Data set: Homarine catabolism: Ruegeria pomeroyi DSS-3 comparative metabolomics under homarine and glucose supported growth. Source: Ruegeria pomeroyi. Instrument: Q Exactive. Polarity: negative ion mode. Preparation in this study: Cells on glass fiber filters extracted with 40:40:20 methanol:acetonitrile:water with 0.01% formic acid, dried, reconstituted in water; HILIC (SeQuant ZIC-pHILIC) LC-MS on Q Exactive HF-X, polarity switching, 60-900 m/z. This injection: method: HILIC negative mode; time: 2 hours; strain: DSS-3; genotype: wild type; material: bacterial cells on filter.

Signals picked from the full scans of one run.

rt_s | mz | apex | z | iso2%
4 | 210.0591 | 9.9e6 | 1 | -
4 | 226.0541 | 1.1e6 | 1 | -
4 | 182.0275 | 9.4e5 | 1 | -
4 | 184.0068 | 5.8e5 | - | -
4 | 215.0738 | 4.6e5 | - | -
5 | 116.9274 | 1.1e7 | - | -
5 | 68.0130 | 9.3e6 | - | -
5 | 83.0239 | 9.3e6 | - | -
5 | 109.0396 | 8.3e6 | - | -
5 | 98.0236 | 4.4e6 | - | -
5 | 86.0236 | 2.9e6 | - | -
5 | 111.0189 | 2.7e6 | - | -
5 | 108.0195 | 2.7e6 | - | -
5 | 96.0079 | 2.6e6 | - | -
5 | 99.0188 | 2.6e6 | - | -
5 | 82.0286 | 2.6e6 | - | -
5 | 125.0346 | 2.5e6 | - | -
5 | 80.9640 | 2.2e6 | - | -
5 | 69.0082 | 2.0e6 | - | -
5 | 72.9919 | 1.9e6 | - | -
5 | 74.0236 | 1.8e6 | - | -
5 | 97.0396 | 1.8e6 | - | -
5 | 113.0345 | 1.6e6 | - | -
5 | 110.0348 | 1.4e6 | - | -
5 | 100.0028 | 1.4e6 | - | -
5 | 114.0185 | 1.3e6 | - | -
5 | 72.0079 | 1.0e6 | - | -
5 | 110.0236 | 1.0e6 | - | -
5 | 112.0029 | 7.9e5 | - | -
5 | 111.0552 | 7.7e5 | - | -
5 | 87.0076 | 6.8e5 | - | -
5 | 129.0296 | 6.8e5 | - | -
5 | 82.0399 | 6.7e5 | - | -
5 | 99.9246 | 6.5e5 | - | -
5 | 112.0393 | 6.1e5 | - | -
5 | 88.0028 | 5.2e5 | - | -
5 | 85.0395 | 5.1e5 | - | -
5 | 100.0392 | 4.9e5 | - | -
5 | 87.0188 | 4.7e5 | - | -
5 | 112.9981 | 4.5e5 | - | -
5 | 101.0233 | 4.5e5 | - | -
7 | 73.0157 | 3.2e6 | - | -
8 | 283.2644 | 2.4e7 | 1 | -
8 | 255.2330 | 1.2e7 | 1 | -
8 | 85.9984 | 7.5e5 | - | -
8 | 96.9589 | 5.9e5 | - | -
8 | 134.8937 | 4.4e5 | - | -
9 | 61.9871 | 5.0e6 | - | -
9 | 75.0076 | 1.6e6 | - | -
13 | 76.9688 | 4.9e5 | - | -
16 | 156.0116 | 4.9e6 | - | -
23 | 82.0399 | 6.7e5 | - | -
23 | 92.0242 | 5.1e5 | - | -
31 | 61.9871 | 2.1e6 | - | -
31 | 98.9479 | 4.7e5 | - | -
36 | 116.9274 | 8.2e5 | - | -
59 | 61.9871 | 1.8e6 | - | -
65 | 106.0399 | 5.4e6 | 1 | 1
65 | 107.0351 | 8.8e5 | 1 | -
65 | 132.0557 | 6.3e5 | 1 | 8
68 | 61.9871 | 2.0e6 | - | -
70 | 82.0398 | 5.6e5 | - | -
86 | 223.0196 | 6.9e5 | 1 | -
88 | 157.1226 | 1.0e6 | 1 | -
89 | 61.9871 | 1.9e6 | - | -
92 | 143.1068 | 9.9e5 | 1 | -
97 | 61.9871 | 2.0e6 | - | -
98 | 65.0133 | 5.2e5 | - | -
100 | 129.0911 | 1.6e6 | 1 | -
100 | 397.0840 | 6.2e5 | 1 | -
104 | 116.9274 | 4.6e5 | - | -
107 | 106.0399 | 1.0e7 | 1 | 1
107 | 107.0351 | 2.5e6 | 1 | -
107 | 83.0239 | 2.4e6 | - | -
107 | 109.0396 | 1.9e6 | 1 | -
107 | 132.0557 | 1.3e6 | 1 | -
107 | 91.0290 | 1.3e6 | - | -
107 | 82.0398 | 1.2e6 | - | -
107 | 145.0510 | 9.2e5 | 1 | -
107 | 121.0509 | 9.1e5 | - | -
107 | 65.0133 | 7.3e5 | - | -
107 | 120.0556 | 7.1e5 | - | -
107 | 68.0130 | 7.1e5 | - | -
107 | 133.0509 | 6.0e5 | - | -
107 | 148.0507 | 5.9e5 | - | -
107 | 66.0085 | 5.7e5 | - | -
107 | 136.0506 | 5.7e5 | - | -
107 | 134.0350 | 5.6e5 | - | -
107 | 131.0353 | 5.3e5 | - | -
107 | 124.0505 | 5.0e5 | - | -
107 | 163.0617 | 5.0e5 | - | -
107 | 82.0286 | 4.5e5 | - | -
112 | 115.0753 | 4.2e6 | 1 | -
112 | 149.0599 | 3.4e6 | 1 | -
113 | 159.0839 | 4.3e5 | - | -
120 | 81.0446 | 1.6e6 | - | -
121 | 149.0760 | 8.7e5 | 1 | -
125 | 98.9546 | 5.1e5 | - | -
128 | 339.0785 | 5.4e5 | 1 | -
129 | 167.0867 | 6.0e5 | 1 | -
131 | 101.0596 | 1.3e6 | 1 | -
132 | 98.9478 | 6.1e5 | - | -
133 | 91.0209 | 5.9e5 | - | -
133 | 209.0451 | 1.2e6 | - | -
133 | 121.0284 | 8.0e5 | - | -
133 | 357.0617 | 7.4e5 | - | -
133 | 178.0264 | 6.9e5 | 2 | -
134 | 106.0399 | 8.7e6 | 1 | 2
134 | 107.0352 | 4.2e6 | 1 | -
134 | 109.0396 | 2.5e6 | 1 | -
134 | 132.0557 | 1.8e6 | - | -
134 | 121.0509 | 1.8e6 | - | -
134 | 91.0290 | 1.4e6 | - | -
134 | 82.0399 | 1.3e6 | - | -
134 | 145.0511 | 1.1e6 | - | -
134 | 120.0556 | 9.6e5 | - | -
134 | 134.0350 | 8.3e5 | - | -
134 | 163.0617 | 8.1e5 | - | -
134 | 133.0510 | 8.0e5 | - | -
134 | 136.0506 | 7.9e5 | - | -
134 | 148.0507 | 7.6e5 | - | -
134 | 68.0130 | 7.3e5 | - | -
134 | 188.0923 | 7.2e5 | 1 | -
134 | 92.0242 | 6.4e5 | - | -
134 | 135.0666 | 6.0e5 | - | -
134 | 118.0399 | 5.9e5 | - | -
134 | 150.0664 | 5.8e5 | - | -
134 | 124.0505 | 5.8e5 | - | -
134 | 66.0085 | 5.6e5 | - | -
134 | 105.0446 | 5.5e5 | - | -
134 | 147.0668 | 5.4e5 | - | -
134 | 123.0553 | 5.4e5 | - | -
134 | 122.0349 | 5.4e5 | - | -
134 | 175.0619 | 5.2e5 | - | -
134 | 171.0668 | 4.7e5 | - | -
134 | 130.0400 | 4.4e5 | - | -
136 | 87.0439 | 4.4e5 | - | -
137 | 61.9871 | 2.0e6 | - | -
137 | 233.0665 | 5.6e5 | 1 | -
141 | 61.9871 | 2.2e6 | - | -
141 | 107.0351 | 8.9e5 | - | -
141 | 109.0396 | 8.1e5 | - | -
145 | 61.9871 | 2.0e6 | - | -
145 | 116.9274 | 4.4e5 | - | -
148 | 95.9790 | 4.8e5 | - | -
150 | 124.9903 | 8.1e5 | - | -
154 | 61.9871 | 2.1e6 | - | -
155 | 107.0355 | 4.9e5 | - | -
162 | 61.9871 | 2.0e6 | - | -
163 | 80.9640 | 6.4e5 | - | -
166 | 95.9790 | 5.3e5 | - | -
171 | 61.9871 | 2.0e6 | - | -
172 | 95.9790 | 5.9e5 | - | -
173 | 61.9871 | 2.2e6 | - | -
176 | 98.9478 | 5.4e5 | - | -
183 | 106.0399 | 5.9e6 | 1 | 1
183 | 107.0351 | 1.0e6 | 1 | -
183 | 132.0557 | 6.5e5 | 1 | -
183 | 82.0398 | 6.3e5 | - | -
183 | 92.0242 | 4.9e5 | - | -
184 | 109.0396 | 8.2e5 | 1 | -
184 | 65.0133 | 6.3e5 | - | -
187 | 129.0597 | 4.5e6 | 1 | -
188 | 98.9478 | 5.1e5 | - | -
190 | 95.9790 | 6.3e5 | - | -
191 | 61.9871 | 2.2e6 | - | -
196 | 61.9871 | 2.0e6 | - | -
197 | 75.0076 | 1.6e6 | - | -
207 | 110.9746 | 6.5e5 | - | -
209 | 61.9871 | 2.0e6 | - | -
209 | 158.0450 | 1.3e6 | - | -
209 | 186.0064 | 6.2e5 | - | -
213 | 82.9529 | 5.6e5 | - | -
214 | 98.9479 | 5.4e5 | - | -
216 | 61.9871 | 1.9e6 | - | -
216 | 82.9529 | 6.2e5 | - | -
222 | 109.0396 | 7.1e5 | 1 | -
227 | 83.0239 | 1.5e6 | 1 | -
230 | 207.0659 | 6.5e5 | 1 | -
233 | 172.9572 | 1.8e6 | - | -
236 | 61.9871 | 2.2e6 | - | -
236 | 109.0396 | 6.5e5 | - | -
242 | 154.9465 | 6.5e5 | - | -
244 | 98.9478 | 4.8e5 | - | -
248 | 83.0239 | 1.3e6 | - | -
248 | 107.0352 | 8.6e5 | - | -
248 | 109.0396 | 7.3e5 | - | -
248 | 80.9640 | 4.8e5 | - | -
251 | 75.0076 | 1.1e6 | - | -
255 | 62.9841 | 9.5e5 | - | -
258 | 75.0076 | 1.3e6 | - | -
261 | 107.0356 | 5.2e5 | - | -
267 | 61.9871 | 2.0e7 | - | -
267 | 62.9841 | 3.4e6 | - | -
270 | 179.0868 | 1.4e6 | - | -
277 | 75.0076 | 1.5e6 | - | -
279 | 80.9640 | 4.3e5 | - | -
282 | 98.9479 | 4.8e5 | - | -
285 | 75.0075 | 1.3e6 | - | -
289 | 61.9871 | 3.1e6 | - | -
292 | 80.9640 | 4.8e5 | - | -
296 | 134.0462 | 7.4e5 | - | -
299 | 98.9478 | 4.5e5 | - | -
304 | 106.0399 | 7.7e6 | 1 | -
304 | 107.0351 | 3.3e6 | - | -
304 | 132.0557 | 2.0e6 | 1 | -
304 | 109.0396 | 1.2e6 | - | -
304 | 91.0290 | 1.0e6 | 1 | -
304 | 121.0509 | 9.7e5 | - | -
304 | 145.0510 | 9.4e5 | - | -
304 | 133.0509 | 9.1e5 | - | -
304 | 120.0556 | 8.1e5 | - | -
304 | 118.0399 | 7.6e5 | - | -
304 | 98.9478 | 6.6e5 | - | -
304 | 134.0350 | 6.5e5 | - | -
304 | 171.0669 | 6.2e5 | - | -
304 | 131.0353 | 6.1e5 | - | -
304 | 163.0617 | 6.0e5 | - | -
304 | 147.0667 | 5.8e5 | - | -
304 | 130.0400 | 5.8e5 | - | -
304 | 157.0511 | 5.5e5 | - | -
304 | 148.0507 | 5.2e5 | - | -
304 | 135.0666 | 5.1e5 | - | -
304 | 175.0618 | 5.0e5 | - | -
304 | 105.0446 | 4.7e5 | - | -
304 | 159.0668 | 4.3e5 | - | -
305 | 134.0462 | 6.0e5 | - | -
313 | 61.9871 | 2.1e6 | - | -
318 | 61.9871 | 2.1e6 | - | -
318 | 164.0709 | 4.6e5 | - | -
319 | 80.9640 | 4.4e5 | - | -
320 | 83.0239 | 1.3e6 | - | -
320 | 109.0396 | 7.7e5 | 1 | -
320 | 82.0399 | 5.6e5 | - | -
322 | 98.9478 | 4.9e5 | - | -
323 | 61.9871 | 2.2e6 | - | -
326 | 75.0075 | 1.4e6 | 1 | -
329 | 98.9478 | 5.1e5 | - | -
330 | 109.0395 | 5.1e5 | - | -
332 | 61.9871 | 1.9e6 | - | -
337 | 61.9871 | 2.1e6 | - | -
339 | 109.0396 | 8.5e5 | - | -
342 | 61.9871 | 2.2e6 | - | -
342 | 95.9790 | 8.3e5 | - | -
345 | 96.9763 | 5.2e5 | - | -
345 | 98.9478 | 4.7e5 | - | -
349 | 80.9640 | 5.3e5 | - | -
353 | 61.9871 | 2.2e6 | - | -
354 | 75.0075 | 1.4e6 | - | -
359 | 121.0509 | 4.6e5 | - | -
360 | 83.0239 | 1.2e6 | - | -
360 | 109.0396 | 7.5e5 | - | -
360 | 98.9478 | 4.8e5 | - | -
362 | 75.0075 | 1.2e6 | - | -
370 | 61.9871 | 2.1e6 | - | -
370 | 98.9479 | 4.6e5 | - | -
376 | 61.9871 | 2.2e6 | - | -
376 | 75.0076 | 1.2e6 | - | -
382 | 75.0076 | 1.2e6 | - | -
382 | 91.0290 | 7.7e5 | - | -
382 | 92.0242 | 4.5e5 | - | -
382 | 145.0511 | 4.4e5 | - | -
383 | 109.0396 | 1.0e6 | 1 | -
383 | 82.0398 | 7.5e5 | - | -
383 | 65.0133 | 6.9e5 | - | -
385 | 80.9640 | 4.3e5 | - | -
389 | 109.0396 | 7.3e5 | - | -
390 | 61.9871 | 2.3e6 | - | -
395 | 98.9479 | 4.6e5 | - | -
399 | 109.0396 | 6.7e5 | - | -
405 | 75.0075 | 1.0e6 | - | -
411 | 106.0399 | 1.6e7 | 1 | 2
411 | 107.0352 | 8.9e6 | 1 | -
411 | 61.9871 | 4.6e6 | - | -
411 | 83.0239 | 4.4e6 | 1 | -
411 | 132.0557 | 4.1e6 | 1 | -
411 | 109.0396 | 3.9e6 | 1 | -
411 | 121.0509 | 3.4e6 | - | -
411 | 145.0511 | 2.3e6 | - | -
411 | 82.0399 | 2.2e6 | - | -
411 | 163.0618 | 2.0e6 | - | -
411 | 133.0510 | 1.9e6 | - | -
411 | 134.0350 | 1.9e6 | - | -
411 | 135.0667 | 1.9e6 | - | -
411 | 166.0536 | 1.9e6 | 1 | -
411 | 120.0556 | 1.7e6 | - | -
411 | 148.0507 | 1.7e6 | - | -
411 | 118.0400 | 1.5e6 | - | -
411 | 122.0349 | 1.4e6 | - | -
411 | 131.0353 | 1.3e6 | - | -
411 | 136.0507 | 1.3e6 | - | -
411 | 147.0667 | 1.2e6 | - | -
411 | 171.0670 | 1.2e6 | - | -
411 | 175.0619 | 1.2e6 | - | -
411 | 66.0086 | 1.1e6 | - | -
411 | 159.0668 | 1.1e6 | - | -
411 | 130.0401 | 1.1e6 | - | -
411 | 124.0506 | 9.6e5 | - | -
411 | 157.0512 | 9.4e5 | - | -
411 | 150.0664 | 9.1e5 | - | -
411 | 200.0938 | 8.7e5 | - | -
411 | 105.0446 | 8.1e5 | - | -
411 | 177.0775 | 8.1e5 | - | -
411 | 186.0780 | 8.0e5 | - | -
411 | 92.0243 | 7.9e5 | - | -
411 | 189.0776 | 7.5e5 | - | -
411 | 162.0665 | 7.5e5 | - | -
411 | 98.9479 | 7.3e5 | - | -
411 | 202.0731 | 7.2e5 | - | -
411 | 149.0460 | 6.9e5 | - | -
411 | 225.0891 | 6.8e5 | - | -
411 | 68.0130 | 6.8e5 | - | -
411 | 123.0553 | 6.6e5 | - | -
411 | 173.0826 | 6.4e5 | - | -
411 | 108.0555 | 6.2e5 | - | -
411 | 172.0621 | 6.1e5 | - | -
411 | 138.0664 | 6.1e5 | - | -
411 | 160.0619 | 5.9e5 | - | -
411 | 108.0192 | 5.6e5 | - | -
411 | 161.0461 | 5.2e5 | - | -
411 | 198.0781 | 5.0e5 | - | -
411 | 95.0239 | 4.9e5 | - | -
411 | 146.0715 | 4.9e5 | - | -
411 | 110.0349 | 4.8e5 | - | -
411 | 134.0714 | 4.5e5 | - | -
411 | 144.0558 | 4.5e5 | - | -
418 | 61.9871 | 2.5e6 | - | -
428 | 65.0133 | 4.9e5 | - | -
430 | 61.9871 | 2.8e6 | - | -
432 | 128.0343 | 1.4e6 | 1 | -
435 | 126.9971 | 2.3e6 | - | -
436 | 75.0076 | 1.1e6 | - | -
440 | 96.9762 | 5.2e5 | - | -
441 | 162.0413 | 7.7e5 | 1 | -
444 | 96.9762 | 5.4e5 | - | -
447 | 172.9572 | 3.5e6 | - | -
447 | 61.9871 | 2.2e6 | - | -
447 | 232.9245 | 5.8e5 | - | -
448 | 154.9465 | 1.2e6 | - | -
448 | 95.9790 | 8.5e5 | - | -
452 | 61.9871 | 2.2e6 | - | -
453 | 75.0075 | 1.1e6 | - | -
460 | 145.0510 | 4.9e5 | - | -
461 | 106.0399 | 5.3e6 | 1 | -
461 | 107.0351 | 1.2e6 | - | -
461 | 132.0557 | 7.2e5 | 1 | -
463 | 80.9640 | 5.8e5 | - | -
467 | 83.0238 | 1.9e6 | - | -
467 | 81.0446 | 1.0e6 | - | -
467 | 82.0398 | 7.0e5 | - | -
467 | 65.0133 | 6.9e5 | - | -
467 | 68.0130 | 4.4e5 | - | -
467 | 92.0242 | 4.3e5 | - | -
470 | 80.9156 | 1.8e7 | - | -
470 | 142.9163 | 1.5e6 | - | -
470 | 140.9183 | 1.4e6 | - | -
470 | 75.0076 | 1.2e6 | - | -
473 | 78.9177 | 1.5e7 | - | -
478 | 252.8841 | 1.9e6 | - | -
479 | 254.8820 | 2.2e6 | - | -
490 | 106.0399 | 4.4e6 | - | -
490 | 75.0076 | 1.0e6 | - | -
490 | 330.8616 | 7.0e5 | 1 | 110
495 | 61.9871 | 2.1e6 | - | -
495 | 83.0239 | 1.2e6 | - | -
495 | 109.0396 | 1.1e6 | - | -
495 | 121.0509 | 7.4e5 | - | -
495 | 66.0085 | 5.9e5 | - | -
495 | 163.0617 | 4.5e5 | - | -
496 | 106.0399 | 6.2e6 | 1 | 2
496 | 107.0352 | 2.2e6 | 1 | -
496 | 132.0557 | 1.5e6 | 1 | -
496 | 145.0510 | 8.1e5 | - | -
496 | 91.0290 | 7.3e5 | - | -
496 | 131.0353 | 6.8e5 | - | -
496 | 118.0400 | 6.2e5 | - | -
496 | 120.0556 | 6.0e5 | - | -
496 | 133.0510 | 5.9e5 | - | -
496 | 130.0401 | 5.4e5 | - | -
496 | 171.0669 | 5.3e5 | - | -
496 | 134.0350 | 5.1e5 | - | -
496 | 105.0447 | 4.6e5 | - | -
496 | 148.0507 | 4.5e5 | - | -
499 | 61.9871 | 1.7e6 | - | -
499 | 96.9763 | 6.0e5 | - | -
500 | 172.9572 | 2.3e6 | - | -
502 | 154.9465 | 7.6e5 | - | -
505 | 95.9790 | 8.7e5 | - | -
512 | 75.0075 | 8.3e5 | - | -
512 | 96.9686 | 6.8e5 | - | -
517 | 81.0446 | 6.4e5 | - | -
521 | 98.9656 | 6.2e5 | - | -
522 | 61.9871 | 1.2e6 | - | -
523 | 106.0399 | 4.0e6 | - | -
523 | 107.0352 | 9.2e5 | - | -
523 | 83.0239 | 8.3e5 | - | -
523 | 132.0557 | 7.4e5 | - | -
523 | 109.0396 | 5.1e5 | - | -
523 | 145.0511 | 4.6e5 | - | -
524 | 61.9871 | 1.5e6 | - | -
